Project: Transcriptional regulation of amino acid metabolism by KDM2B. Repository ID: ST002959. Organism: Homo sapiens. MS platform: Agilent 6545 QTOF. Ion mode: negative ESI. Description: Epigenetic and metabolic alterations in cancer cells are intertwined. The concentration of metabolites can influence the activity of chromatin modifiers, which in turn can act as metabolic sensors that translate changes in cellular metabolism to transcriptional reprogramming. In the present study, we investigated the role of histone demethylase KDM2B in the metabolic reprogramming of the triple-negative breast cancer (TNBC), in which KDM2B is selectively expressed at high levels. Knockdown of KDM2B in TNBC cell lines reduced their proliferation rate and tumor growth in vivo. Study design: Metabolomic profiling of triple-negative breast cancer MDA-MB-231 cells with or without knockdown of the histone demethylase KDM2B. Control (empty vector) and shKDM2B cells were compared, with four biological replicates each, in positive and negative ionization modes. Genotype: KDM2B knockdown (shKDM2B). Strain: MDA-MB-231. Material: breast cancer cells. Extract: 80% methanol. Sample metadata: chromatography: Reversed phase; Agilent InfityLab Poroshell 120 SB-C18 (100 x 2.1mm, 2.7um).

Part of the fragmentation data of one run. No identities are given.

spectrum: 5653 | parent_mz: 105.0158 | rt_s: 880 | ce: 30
# Ion m/z	I(rel) [%]
57.8404	41
71.6431	100
87.2473	48
98.4950	50
99.3789	47
$$$$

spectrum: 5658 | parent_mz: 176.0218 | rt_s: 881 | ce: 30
# Ion m/z	I(rel) [%]
78.1026	3
86.0092	3
87.0059	4
92.9943	17
111.0052	4
113.0005	19
118.9650	17
130.0166	12
131.0137	13
146.0108	4
146.9608	100
147.9630	9
154.9915	9
160.9758	14
176.0222	16
$$$$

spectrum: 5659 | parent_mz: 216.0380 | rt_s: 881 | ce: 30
# Ion m/z	I(rel) [%]
59.0124	2
71.8910	2
73.0277	1
85.0125	3
85.8913	1
86.0086	10
87.0051	5
111.0074	1
128.9948	1
130.0152	2
143.0348	2
152.9959	2
157.8621	1
166.9937	1
171.0300	11
176.9948	2
185.0716	1
194.9862	2
197.0031	3
198.0273	1
199.0213	7
216.0384	100
$$$$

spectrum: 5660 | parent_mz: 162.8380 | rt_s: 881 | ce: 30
# Ion m/z	I(rel) [%]
89.0033	3
92.9938	4
101.0036	1
102.9997	1
111.9991	1
118.9918	21
122.0780	1
130.0166	1
131.0123	4
133.0105	2
142.9909	9
144.0313	2
149.0323	1
162.8379	100
$$$$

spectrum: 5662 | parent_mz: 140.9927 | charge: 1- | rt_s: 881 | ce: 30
# Ion m/z	I(rel) [%]
72.1583	100
88.6096	62
94.6417	61
$$$$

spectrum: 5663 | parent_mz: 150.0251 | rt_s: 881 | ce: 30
# Ion m/z	I(rel) [%]
58.9931	5
78.9986	6
104.0197	65
105.0159	100
129.0198	8
130.0154	40
131.0122	62
$$$$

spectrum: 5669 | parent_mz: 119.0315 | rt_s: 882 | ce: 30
# Ion m/z	I(rel) [%]
64.2741	85
67.6974	87
72.9502	94
79.6129	90
83.5463	85
88.1989	100
96.3607	96
$$$$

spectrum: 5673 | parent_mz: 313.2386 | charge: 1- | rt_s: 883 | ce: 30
# Ion m/z	I(rel) [%]
59.0120	1
70.8825	3
75.0075	29
83.0487	3
119.1619	1
137.8792	1
205.0075	1
209.0046	2
251.2018	2
252.9899	2
255.2341	10
269.2113	2
272.9963	5
282.0455	4
283.2263	1
292.9787	6
295.1935	4
313.2363	100
$$$$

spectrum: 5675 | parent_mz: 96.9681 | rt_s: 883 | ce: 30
# Ion m/z	I(rel) [%]
78.9574	100
79.9556	7
83.0286	2
$$$$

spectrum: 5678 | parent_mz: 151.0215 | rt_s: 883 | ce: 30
# Ion m/z	I(rel) [%]
102.9868	3
104.0193	17
105.0157	100
130.0166	11
131.0123	44
$$$$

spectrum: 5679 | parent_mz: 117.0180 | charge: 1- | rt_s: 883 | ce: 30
# Ion m/z	I(rel) [%]
73.0284	100
99.0069	22
99.9243	40
$$$$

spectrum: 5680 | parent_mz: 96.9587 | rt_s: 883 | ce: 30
# Ion m/z	I(rel) [%]
60.0365	2
78.9574	85
79.9556	6
96.9584	100
$$$$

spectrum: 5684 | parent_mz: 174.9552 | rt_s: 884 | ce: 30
# Ion m/z	I(rel) [%]
56.9089	1
111.0052	2
118.9646	9
129.0198	2
130.0152	2
130.9653	1
146.0125	1
146.9607	100
147.9630	2
154.9915	5
160.9757	10
174.9555	11
$$$$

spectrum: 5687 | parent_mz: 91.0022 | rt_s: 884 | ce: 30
# Ion m/z	I(rel) [%]
55.0128	49
56.0271	54
56.1634	48
59.5628	55
65.4684	57
71.4966	100
79.8432	53
$$$$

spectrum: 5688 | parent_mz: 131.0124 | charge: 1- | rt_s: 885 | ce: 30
# Ion m/z	I(rel) [%]
50.5182	21
62.4774	19
70.0916	100
73.9394	22
131.0123	28
$$$$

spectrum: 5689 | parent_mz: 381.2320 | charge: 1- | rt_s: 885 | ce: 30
# Ion m/z	I(rel) [%]
96.9584	4
112.9848	1
213.0136	1
216.9904	1
256.9831	1
276.9883	1
280.9837	1
300.9876	1
313.2362	1
314.9840	1
320.9966	2
340.9830	6
341.9869	1
352.9828	1
360.9894	4
381.2305	100
$$$$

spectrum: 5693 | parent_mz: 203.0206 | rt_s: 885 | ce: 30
# Ion m/z	I(rel) [%]
75.0037	1
96.9583	1
129.0198	8
130.0166	19
148.0262	1
156.0180	2
157.0151	35
158.0108	100
160.0270	2
174.0246	2
182.9881	2
$$$$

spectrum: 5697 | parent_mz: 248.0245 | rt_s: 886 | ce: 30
# Ion m/z	I(rel) [%]
78.9847	10
102.9998	15
130.0166	10
131.0123	10
173.0264	15
174.0243	70
175.0190	45
176.9971	6
184.0016	11
185.8742	5
201.0212	19
202.0198	100
203.0143	52
206.9874	6
217.0327	19
218.0311	39
219.0258	30
220.0295	9
221.0266	9
226.9917	7
228.9903	14
231.0515	7
$$$$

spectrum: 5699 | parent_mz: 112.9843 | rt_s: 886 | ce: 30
# Ion m/z	I(rel) [%]
68.9942	100
71.6753	4
87.6196	2
90.1638	2
97.4611	2
112.9848	4
$$$$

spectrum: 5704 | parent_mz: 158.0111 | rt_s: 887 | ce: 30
# Ion m/z	I(rel) [%]
68.9942	3
86.9928	4
92.9947	3
97.0644	5
102.9868	6
105.0158	3
113.0600	4
114.9874	10
129.0198	9
130.0165	100
131.0121	92
138.9993	2
155.1416	3
158.0107	21
$$$$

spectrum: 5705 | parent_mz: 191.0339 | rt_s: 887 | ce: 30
# Ion m/z	I(rel) [%]
58.9931	16
87.0074	1
87.9237	5
102.9472	100
103.9187	6
105.0158	2
111.0074	3
127.0168	2
129.0198	2
130.0166	9
131.0123	2
133.0105	2
142.9910	3
145.0284	1
146.9372	32
160.8422	2
170.9874	5
174.0243	2
$$$$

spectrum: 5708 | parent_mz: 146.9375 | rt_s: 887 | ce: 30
# Ion m/z	I(rel) [%]
76.0483	60
87.9237	86
102.9472	100
107.0517	64
$$$$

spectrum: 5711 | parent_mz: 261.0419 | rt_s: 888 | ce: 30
# Ion m/z	I(rel) [%]
129.0198	25
130.0167	100
131.0123	63
216.0387	2
217.0331	17
218.0312	26
219.0271	4
242.0351	2
243.0312	10
244.0262	9
261.0398	11
$$$$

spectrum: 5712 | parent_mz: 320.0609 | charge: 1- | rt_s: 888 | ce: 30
# Ion m/z	I(rel) [%]
130.0166	22
131.0123	41
174.0242	85
175.0191	79
187.0430	17
188.0394	46
189.0363	45
194.9862	18
216.9904	19
254.9864	20
260.9996	19
276.0549	19
277.0539	20
278.9885	32
281.0061	16
287.0395	18
288.0338	31
289.0333	20
298.9917	27
301.0520	30
302.0497	100
303.0486	29
$$$$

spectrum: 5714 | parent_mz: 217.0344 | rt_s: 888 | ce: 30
# Ion m/z	I(rel) [%]
76.9431	1
81.0379	1
85.0125	1
86.0084	7
87.0050	6
143.0348	1
144.0313	3
152.9977	1
171.0299	4
172.0273	12
176.9948	1
197.0031	1
199.0248	3
200.0197	4
217.0358	100
$$$$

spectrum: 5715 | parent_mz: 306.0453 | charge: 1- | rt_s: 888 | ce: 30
# Ion m/z	I(rel) [%]
96.9582	18
130.0162	17
131.0120	23
145.0284	3
173.0271	11
174.0240	100
175.0191	96
181.0083	3
216.9904	4
218.0310	4
220.9829	3
243.0307	3
244.0288	11
245.0230	8
261.0436	5
262.0385	17
263.0353	11
264.9882	4
266.9858	13
287.0394	25
288.0333	63
289.0323	21
$$$$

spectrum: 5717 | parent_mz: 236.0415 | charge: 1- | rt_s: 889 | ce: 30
# Ion m/z	I(rel) [%]
72.1060	4
87.0051	5
89.0033	5
92.9947	4
102.9997	36
104.0195	10
105.0156	18
130.9938	8
150.9999	5
152.9954	17
159.0064	6
170.9857	5
174.0240	18
175.0183	19
176.9948	4
189.0365	15
194.9862	7
197.0031	9
214.9942	11
217.0324	31
218.0307	100
219.0267	53
$$$$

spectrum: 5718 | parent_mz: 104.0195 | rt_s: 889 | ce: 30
# Ion m/z	I(rel) [%]
50.2766	42
65.4087	47
69.3347	54
71.4376	100
77.8225	55
86.7333	54
97.7162	56
$$$$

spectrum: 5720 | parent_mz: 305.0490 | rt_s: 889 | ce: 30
# Ion m/z	I(rel) [%]
70.9453	6
129.0198	5
130.0161	14
131.0117	11
145.0284	4
173.0265	36
174.0240	100
175.0191	44
181.0084	4
216.9904	3
218.0310	3
220.9829	5
243.0307	5
244.0296	10
244.9830	9
261.0435	13
262.0385	13
264.9913	14
284.9978	5
286.0408	13
287.0389	52
288.0331	34
$$$$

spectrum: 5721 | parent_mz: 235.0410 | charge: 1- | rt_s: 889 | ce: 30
# Ion m/z	I(rel) [%]
89.0043	19
102.0036	16
103.0006	100
104.0195	12
105.0158	10
131.0123	9
145.0268	7
150.9999	6
157.9694	4
159.0083	10
166.9917	6
170.9857	8
173.0269	10
174.0243	19
175.0193	5
188.0391	19
189.0361	52
194.9862	17
214.9941	30
217.0330	57
218.0309	69
235.0433	16
$$$$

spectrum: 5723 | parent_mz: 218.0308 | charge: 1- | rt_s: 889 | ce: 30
# Ion m/z	I(rel) [%]
86.0085	2
87.0050	7
143.0364	1
144.0315	2
145.0283	2
171.0302	1
172.0273	7
173.0224	7
198.9983	1
200.0188	2
201.0158	1
218.0310	100
$$$$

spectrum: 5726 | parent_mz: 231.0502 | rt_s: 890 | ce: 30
# Ion m/z	I(rel) [%]
55.9032	1
86.0085	5
87.0051	5
90.0421	1
100.0248	4
101.0209	3
102.0036	2
115.9193	2
124.0160	1
130.9909	2
143.9510	2
147.0048	1
166.9896	1
182.9855	3
187.8707	3
190.9915	5
199.0223	1
200.0193	1
210.9992	7
231.0515	100
$$$$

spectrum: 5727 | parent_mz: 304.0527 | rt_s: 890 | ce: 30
# Ion m/z	I(rel) [%]
78.9574	7
129.0198	10
130.0166	17
131.0123	13
144.0313	9
145.0284	8
154.9915	10
173.0269	81
174.0242	100
175.0198	23
198.9983	6
201.0131	8
216.9904	12
223.0002	6
243.0307	12
244.9866	12
260.0464	13
261.0436	18
264.9882	10
284.9978	9
286.0413	44
287.0395	54
$$$$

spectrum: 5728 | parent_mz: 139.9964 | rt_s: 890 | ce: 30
# Ion m/z	I(rel) [%]
72.0416	76
80.0758	74
96.1306	100
130.9255	93
$$$$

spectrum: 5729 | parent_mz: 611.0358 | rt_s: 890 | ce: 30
# Ion m/z	I(rel) [%]
402.9819	26
406.9862	54
411.0030	28
417.4155	25
422.9873	35
426.9924	89
442.9949	38
446.9926	98
467.0016	92
470.9803	35
486.9960	43
490.9960	60
505.0034	30
510.9977	95
531.0148	75
550.9906	100
571.0002	63
591.0012	93
$$$$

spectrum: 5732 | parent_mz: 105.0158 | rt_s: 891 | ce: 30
# Ion m/z	I(rel) [%]
69.7925	100
90.2996	17
$$$$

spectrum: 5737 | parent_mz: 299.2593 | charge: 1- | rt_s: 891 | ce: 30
# Ion m/z	I(rel) [%]
59.0124	1
71.9639	1
75.0074	1
151.0157	1
174.9995	1
194.9862	1
214.9942	1
231.0049	1
232.9823	1
238.9922	1
241.1834	1
250.9942	1
253.2537	32
254.2578	3
258.9995	1
278.9807	2
281.2475	1
299.2615	100
$$$$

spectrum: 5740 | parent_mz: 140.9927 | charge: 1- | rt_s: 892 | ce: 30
# Ion m/z	I(rel) [%]
56.2337	34
68.9035	36
70.4284	40
71.1350	100
97.7217	40
104.3221	44
$$$$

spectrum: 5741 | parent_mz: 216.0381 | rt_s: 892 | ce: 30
# Ion m/z	I(rel) [%]
59.0124	2
85.0125	3
86.0084	12
87.0051	3
96.9583	2
108.0611	1
113.0030	2
130.0152	1
133.0105	1
133.1459	1
143.0348	3
144.0313	1
153.0156	2
156.9890	2
170.0353	1
171.0302	11
197.0031	2
198.0273	2
199.0227	6
216.0384	100
$$$$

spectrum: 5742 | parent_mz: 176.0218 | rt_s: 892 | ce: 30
# Ion m/z	I(rel) [%]
72.9473	3
92.9948	21
113.0008	23
118.9647	12
130.0162	14
131.0137	12
146.0108	3
146.9593	100
147.9630	6
154.9915	8
160.9758	9
173.8371	3
176.0211	16
$$$$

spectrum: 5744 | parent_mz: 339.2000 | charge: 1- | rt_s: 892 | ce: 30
# Ion m/z	I(rel) [%]
74.0233	1
183.0113	1
254.9864	1
278.9818	2
288.9866	1
298.9919	2
318.9769	1
339.2026	100
$$$$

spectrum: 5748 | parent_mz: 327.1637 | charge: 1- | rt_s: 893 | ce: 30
# Ion m/z	I(rel) [%]
55.0469	1
59.0124	1
66.9523	1
146.9372	1
184.0750	1
199.0036	1
240.9881	1
242.9846	4
255.2299	1
266.9879	1
283.2625	1
286.9933	1
306.9846	1
327.1608	100
$$$$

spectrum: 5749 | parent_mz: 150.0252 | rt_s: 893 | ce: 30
# Ion m/z	I(rel) [%]
104.0196	64
105.0159	100
122.9514	4
129.0184	4
130.0151	36
131.0121	47
$$$$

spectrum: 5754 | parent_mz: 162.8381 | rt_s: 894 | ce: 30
# Ion m/z	I(rel) [%]
89.0033	3
92.9947	4
117.9255	2
118.9918	21
130.0152	2
131.0123	4
142.9906	7
144.0313	1
145.0284	2
146.0861	1
162.8379	100
$$$$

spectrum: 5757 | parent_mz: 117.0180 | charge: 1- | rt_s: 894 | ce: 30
# Ion m/z	I(rel) [%]
53.9570	16
73.0283	100
99.9243	29
$$$$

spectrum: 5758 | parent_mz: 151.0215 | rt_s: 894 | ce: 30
# Ion m/z	I(rel) [%]
77.9966	3
92.9275	3
104.0195	15
105.0158	100
122.9501	3
130.0152	13
131.0120	44
132.0122	4
$$$$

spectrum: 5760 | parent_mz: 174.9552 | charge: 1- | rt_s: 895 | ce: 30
# Ion m/z	I(rel) [%]
69.9426	8
86.0085	1
111.0052	3
118.9649	9
129.0198	3
130.0152	2
146.9592	100
147.9630	2
154.9915	7
157.0133	1
160.9754	7
174.9555	15
$$$$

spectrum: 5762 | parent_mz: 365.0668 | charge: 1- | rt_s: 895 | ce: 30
# Ion m/z	I(rel) [%]
80.9639	2
91.0176	2
183.0442	1
185.0599	4
200.0489	1
277.0889	100
278.0890	11
278.9841	1
316.9816	1
321.0782	10
324.9883	2
344.9757	1
365.0659	50
$$$$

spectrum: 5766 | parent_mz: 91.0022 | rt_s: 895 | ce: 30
# Ion m/z	I(rel) [%]
70.2327	100
$$$$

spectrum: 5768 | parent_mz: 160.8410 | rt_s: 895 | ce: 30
# Ion m/z	I(rel) [%]
56.0605	2
57.0333	3
68.0235	2
86.0092	2
87.0051	3
99.0434	6
101.0228	3
103.0007	2
116.9272	10
120.9889	2
130.0166	3
131.0123	3
131.9834	5
132.9800	11
142.9229	4
160.8403	100
$$$$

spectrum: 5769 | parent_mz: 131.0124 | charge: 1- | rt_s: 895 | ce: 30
# Ion m/z	I(rel) [%]
87.0436	100
$$$$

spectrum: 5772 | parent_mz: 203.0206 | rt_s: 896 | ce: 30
# Ion m/z	I(rel) [%]
96.9584	2
129.0198	7
130.0166	18
156.0178	1
157.0151	35
158.0108	100
160.0265	2
174.0234	1
182.9860	2
$$$$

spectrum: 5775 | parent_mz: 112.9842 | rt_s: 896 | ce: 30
# Ion m/z	I(rel) [%]
65.9967	2
68.9943	100
78.8816	2
112.9848	4
$$$$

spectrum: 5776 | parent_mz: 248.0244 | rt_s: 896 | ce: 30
# Ion m/z	I(rel) [%]
102.0036	9
102.9997	17
112.9837	8
130.0166	6
131.0123	10
173.0269	17
174.0241	64
175.0192	46
176.9971	5
178.9927	8
184.0016	13
201.0222	17
202.0197	100
203.0152	70
206.9874	9
217.0359	13
218.0315	37
219.0259	17
220.0295	12
221.0266	7
226.9950	9
228.9901	12
$$$$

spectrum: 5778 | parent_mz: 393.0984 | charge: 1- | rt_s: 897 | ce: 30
# Ion m/z	I(rel) [%]
112.9837	9
136.9898	13
232.2454	9
237.1526	8
303.1030	100
304.1072	17
312.9893	24
347.0943	35
352.9778	38
372.9861	31
$$$$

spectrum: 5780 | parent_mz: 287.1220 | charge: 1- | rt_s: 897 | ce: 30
# Ion m/z	I(rel) [%]
59.0124	2
60.0409	1
97.9364	1
129.0184	1
144.0330	1
178.9927	1
182.9855	3
198.9983	1
202.9929	3
206.9874	1
216.9873	1
226.9917	3
246.9993	3
266.9868	10
287.1226	100
$$$$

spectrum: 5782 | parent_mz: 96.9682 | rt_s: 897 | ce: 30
# Ion m/z	I(rel) [%]
51.9999	2
78.9574	100
79.9563	4
94.9876	2
$$$$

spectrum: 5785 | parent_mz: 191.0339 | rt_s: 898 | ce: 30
# Ion m/z	I(rel) [%]
58.9932	12
71.9848	1
87.0074	1
87.9238	5
101.9509	1
102.9472	100
103.9190	5
105.0158	3
111.0073	4
127.0168	2
129.0198	3
130.0153	9
131.0123	3
142.9910	2
145.0119	1
146.9373	36
161.0223	1
170.9863	6
173.0269	1
174.0243	2
$$$$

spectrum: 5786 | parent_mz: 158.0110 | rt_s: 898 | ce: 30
# Ion m/z	I(rel) [%]
86.0085	2
86.9921	2
92.9938	4
95.0834	2
97.0644	4
102.9878	5
105.0158	4
113.0600	4
114.9873	14
129.0200	10
130.0166	100
131.0121	84
158.0107	22
$$$$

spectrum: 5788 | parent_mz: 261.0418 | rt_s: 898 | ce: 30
# Ion m/z	I(rel) [%]
129.0198	26
130.0166	100
131.0122	60
216.0383	3
217.0356	17
218.0308	25
219.0259	4
242.0343	2
243.0305	10
244.0291	9
261.0431	9
$$$$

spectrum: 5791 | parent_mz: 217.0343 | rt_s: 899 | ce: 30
# Ion m/z	I(rel) [%]
70.0721	1
85.0125	1
86.0085	6
87.0051	6
96.9583	1
143.0348	1
144.0314	3
152.9959	1
171.0306	4
172.0276	10
197.0031	1
198.0273	1
199.0223	2
200.0193	3
217.0328	100
$$$$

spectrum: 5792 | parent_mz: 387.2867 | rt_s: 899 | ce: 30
# Ion m/z	I(rel) [%]
72.9496	4
75.0074	6
92.9947	4
102.0544	100
216.9874	4
222.9970	9
228.0889	4
243.0056	8
263.0109	9
282.9824	10
283.2761	11
306.9795	8
325.2552	12
326.9869	8
333.8049	4
366.9733	23
$$$$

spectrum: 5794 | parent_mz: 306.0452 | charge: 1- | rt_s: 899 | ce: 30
# Ion m/z	I(rel) [%]
96.9583	8
130.0167	16
131.0122	22
145.0284	5
173.0265	16
174.0241	100
175.0191	94
181.0084	3
216.9904	3
220.9861	5
243.0307	6
244.0261	12
245.0230	6
246.9993	3
261.0396	5
262.0385	21
263.0349	11
264.9882	4
266.9867	14
287.0391	24
288.0337	69
289.0321	26
$$$$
